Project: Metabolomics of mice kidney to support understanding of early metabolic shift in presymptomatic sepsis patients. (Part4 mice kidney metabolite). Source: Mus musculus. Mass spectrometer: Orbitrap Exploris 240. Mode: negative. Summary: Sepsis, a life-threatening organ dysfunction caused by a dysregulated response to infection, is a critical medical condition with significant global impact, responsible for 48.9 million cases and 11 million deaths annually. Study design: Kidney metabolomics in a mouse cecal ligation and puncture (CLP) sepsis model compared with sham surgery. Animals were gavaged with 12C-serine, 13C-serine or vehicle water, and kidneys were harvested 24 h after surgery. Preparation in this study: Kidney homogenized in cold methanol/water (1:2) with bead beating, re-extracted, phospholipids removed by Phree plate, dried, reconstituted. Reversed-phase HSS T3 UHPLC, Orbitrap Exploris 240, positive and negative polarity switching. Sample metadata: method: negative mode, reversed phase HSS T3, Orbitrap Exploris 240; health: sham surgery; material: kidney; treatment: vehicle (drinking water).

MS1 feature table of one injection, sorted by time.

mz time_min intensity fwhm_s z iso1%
173.876 12.40 3.9e4 24 - -
454.135 12.41 7.3e4 7 - -
466.161 12.41 5.6e4 4 - -
456.132 12.41 5.1e4 8 - -
199.900 12.41 4.9e4 113 - -
487.170 12.41 4.0e4 4 - -
474.192 12.42 1.1e5 6 - -
464.164 12.42 1.1e5 6 - -
369.877 12.42 3.9e4 48 - -
604.793 12.44 5.1e4 17 - -
210.916 12.44 4.2e4 23 - -
622.760 12.44 3.9e4 17 - -
305.870 12.47 4.6e4 32 - -
292.883 12.47 4.2e4 49 - -
262.858 12.47 4.2e4 20 - -
160.893 12.47 3.8e4 9 - -
223.901 12.49 9.5e4 5 - -
164.836 12.49 4.3e4 51 - -
266.896 12.50 3.9e4 19 - -
219.845 12.51 5.2e4 147 - -
322.888 12.51 5.2e4 30 - -
136.906 12.51 4.2e4 29 - -
374.132 12.51 3.8e4 31 - -
670.780 12.54 6.2e4 82 - -
478.777 12.57 4.0e4 12 - -
223.901 12.58 1.1e5 7 - -
84.991 12.58 3.9e4 57 - -
312.172 12.59 3.8e4 29 - -
489.826 12.60 3.8e4 20 - -
201.958 12.61 4.3e4 9 - -
530.805 12.61 4.1e4 4 - -
231.885 12.61 3.9e4 12 - -
342.825 12.62 4.1e4 36 - -
121.923 12.63 5.0e4 43 - -
688.752 12.63 4.7e4 74 - -
175.962 12.64 8.0e4 9 - -
223.901 12.65 1.1e5 5 - -
187.861 12.65 4.2e4 30 - -
654.806 12.65 4.0e4 9 - -
136.984 12.66 4.5e4 14 - -
124.891 12.67 5.4e4 32 - -
257.920 12.67 4.5e4 28 - -
219.951 12.69 1.3e5 22 - -
355.158 12.70 4.3e4 32 - -
478.777 12.70 4.2e4 12 - -
610.810 12.71 4.5e4 96 - -
216.870 12.72 4.2e4 22 - -
136.863 12.73 4.8e4 107 - -
175.910 12.73 4.3e4 11 - -
160.893 12.74 3.9e4 11 - -
622.761 12.75 5.7e4 18 - -
298.857 12.76 4.0e4 26 - -
117.929 12.77 5.0e4 11 - -
223.901 12.79 9.1e4 7 - -
418.846 12.79 4.4e4 14 - -
524.775 12.79 3.9e4 45 - -
654.806 12.81 4.5e4 96 - -
205.014 12.81 4.2e4 61 - -
538.802 12.81 4.1e4 12 - -
507.876 12.82 4.6e4 42 - -
223.902 12.85 1.2e5 21 - -
176.949 12.86 4.7e4 53 - -
604.792 12.86 3.9e4 23 - -
172.909 12.87 4.4e4 7 - -
157.863 12.87 4.2e4 14 - -
219.951 12.89 1.2e5 7 - -
297.925 12.89 4.2e4 51 - -
266.919 12.89 4.0e4 15 - -
355.158 12.93 4.2e4 61 - -
198.864 12.94 3.9e4 22 - -
402.867 12.95 4.5e4 69 - -
146.884 12.97 4.5e4 103 - -
302.874 12.97 3.9e4 26 - -
478.777 12.98 3.9e4 16 - -
528.134 12.99 5.7e4 7 - -
513.118 13.00 6.3e4 5 - -
490.112 13.02 1.4e5 5 - -
542.180 13.02 6.8e4 6 - -
620.123 13.02 5.6e4 3 - -
501.155 13.02 4.3e4 4 - -
265.148 13.02 3.8e4 6 - -
487.170 13.03 1.5e5 6 1 34
492.109 13.03 1.2e5 7 - -
536.166 13.03 1.0e5 7 1 35
458.128 13.03 7.6e4 7 - -
110.976 13.03 4.8e4 36 - -
515.115 13.03 4.7e4 4 - -
756.024 13.03 4.6e4 5 - -
477.141 13.04 2.8e5 7 1 28
474.192 13.04 2.4e5 7 1 28
766.053 13.04 1.1e5 6 1 36
429.267 13.04 8.7e4 5 - -
526.137 13.04 7.8e4 7 - -
486.193 13.04 6.3e4 6 - -
546.195 13.04 5.9e4 5 - -
462.168 13.04 5.0e4 5 - -
491.182 13.04 4.4e4 6 - -
92.920 13.04 3.9e4 59 - -
532.151 13.05 7.7e4 7 - -
445.239 13.05 5.5e4 5 - -
